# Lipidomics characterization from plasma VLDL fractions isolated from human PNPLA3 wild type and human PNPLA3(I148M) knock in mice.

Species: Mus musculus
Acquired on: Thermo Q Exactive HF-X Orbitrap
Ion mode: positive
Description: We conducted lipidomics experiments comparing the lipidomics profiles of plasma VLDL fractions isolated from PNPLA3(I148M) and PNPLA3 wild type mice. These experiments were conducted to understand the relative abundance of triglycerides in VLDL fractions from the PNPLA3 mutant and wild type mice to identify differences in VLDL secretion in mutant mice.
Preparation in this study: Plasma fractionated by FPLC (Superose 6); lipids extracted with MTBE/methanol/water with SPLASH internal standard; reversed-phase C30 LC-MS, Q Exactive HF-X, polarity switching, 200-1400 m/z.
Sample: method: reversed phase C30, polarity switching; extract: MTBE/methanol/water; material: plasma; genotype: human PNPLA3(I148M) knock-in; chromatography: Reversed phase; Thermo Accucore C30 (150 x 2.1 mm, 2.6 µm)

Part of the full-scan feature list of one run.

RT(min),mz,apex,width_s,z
10.28,745.658,4.2e5,54,-
10.30,639.583,1.8e5,34,-
10.33,395.350,4.2e5,100,-
10.33,638.628,3.1e5,33,1
10.33,496.385,1.2e5,190,-
10.34,322.253,1.6e5,23,-
10.38,309.203,1.2e5,274,-
10.41,830.555,2.4e5,11,1
10.41,239.080,1.2e5,124,-
10.44,780.555,2.0e5,11,1
10.50,800.593,1.3e5,7,-
10.56,553.390,1.3e5,7,-
10.58,804.555,3.8e5,14,1
10.58,531.408,2.6e5,9,1
10.58,854.568,1.8e5,11,1
10.61,332.331,3.1e5,9,-
10.66,226.099,1.2e5,225,-
10.68,476.307,1.2e5,160,-
10.68,204.134,1.1e5,31,-
10.71,806.555,5.3e5,22,1
10.71,294.939,1.3e5,42,-
10.77,706.595,1.7e5,48,-
10.80,665.599,1.4e5,132,-
10.83,874.558,2.0e5,9,1
10.84,705.591,3.3e5,38,-
10.86,281.122,1.5e5,254,-
10.92,832.572,1.5e5,28,-
10.93,800.593,1.4e5,10,-
10.97,830.570,5.6e5,11,1
10.97,780.555,5.1e5,13,1
11.00,663.641,1.5e5,35,-
11.03,700.235,1.3e5,17,-
11.03,283.213,1.2e5,258,-
11.03,746.679,1.2e5,7,-
11.05,730.539,2.5e5,11,1
11.05,487.361,1.4e5,38,-
11.05,429.319,1.2e5,131,-
11.06,671.609,1.2e5,28,-
11.08,924.271,2.2e5,8,1
11.21,689.560,5.0e5,9,1
11.22,265.177,1.1e5,43,-
11.24,251.125,1.2e5,299,-
11.27,804.556,1.7e5,12,1
11.27,792.555,1.5e5,8,1
11.37,808.574,3.6e5,13,1
11.40,291.254,1.1e5,130,-
11.40,323.183,1.1e5,249,-
11.43,540.536,2.0e5,33,-
11.46,719.570,1.3e5,5,-
11.47,248.124,1.4e5,255,-
11.49,255.145,1.3e5,188,-
11.50,254.161,1.4e5,351,-
11.52,405.126,1.5e5,156,-
11.67,293.270,1.2e5,67,-
11.68,768.555,1.5e5,12,-
11.68,542.427,1.2e5,116,-
11.71,350.298,1.6e5,347,-
11.73,346.347,2.8e5,11,-
11.73,287.147,1.3e5,252,-
11.74,255.106,4.5e5,215,-
11.76,385.293,1.2e5,162,-
11.76,508.582,1.2e5,11,-
11.83,308.243,1.4e5,265,-
11.84,808.572,2.4e5,11,1
11.84,517.257,1.4e5,272,-
11.84,345.188,1.3e5,276,-
11.84,222.135,1.2e5,102,-
11.86,419.316,1.2e5,8,-
11.90,758.561,1.7e5,12,-
11.92,744.555,5.3e5,10,1
11.93,356.909,1.5e5,144,-
11.95,213.171,1.3e5,210,-
11.96,313.162,1.3e5,126,-
11.98,211.093,1.3e5,52,-
11.98,283.188,1.3e5,243,-
11.99,744.702,2.6e5,18,-
11.99,290.234,1.5e5,240,-
11.99,563.534,1.5e5,114,-
12.00,758.678,2.6e5,27,-
12.00,847.604,2.4e5,7,-
12.00,271.177,1.2e5,10,-
12.02,570.548,1.6e5,4,-
12.02,333.240,1.4e5,69,-
12.02,432.238,1.2e5,11,-
12.03,787.711,1.7e5,17,-
12.03,673.530,1.2e5,234,-
12.05,215.220,1.2e5,8,-
12.06,508.582,3.8e5,7,1
12.06,266.197,1.6e5,149,-
12.06,224.150,1.4e5,258,-
12.06,772.694,1.3e5,15,-
12.06,251.223,1.1e5,90,-
12.09,201.160,1.6e5,148,-
12.09,265.166,1.6e5,257,-
12.09,381.341,1.4e5,49,-
12.09,231.135,1.4e5,133,-
12.09,801.728,1.1e5,7,-
12.09,313.162,1.1e5,5,-
12.11,226.952,2.2e5,188,-
12.11,294.939,1.4e5,56,-
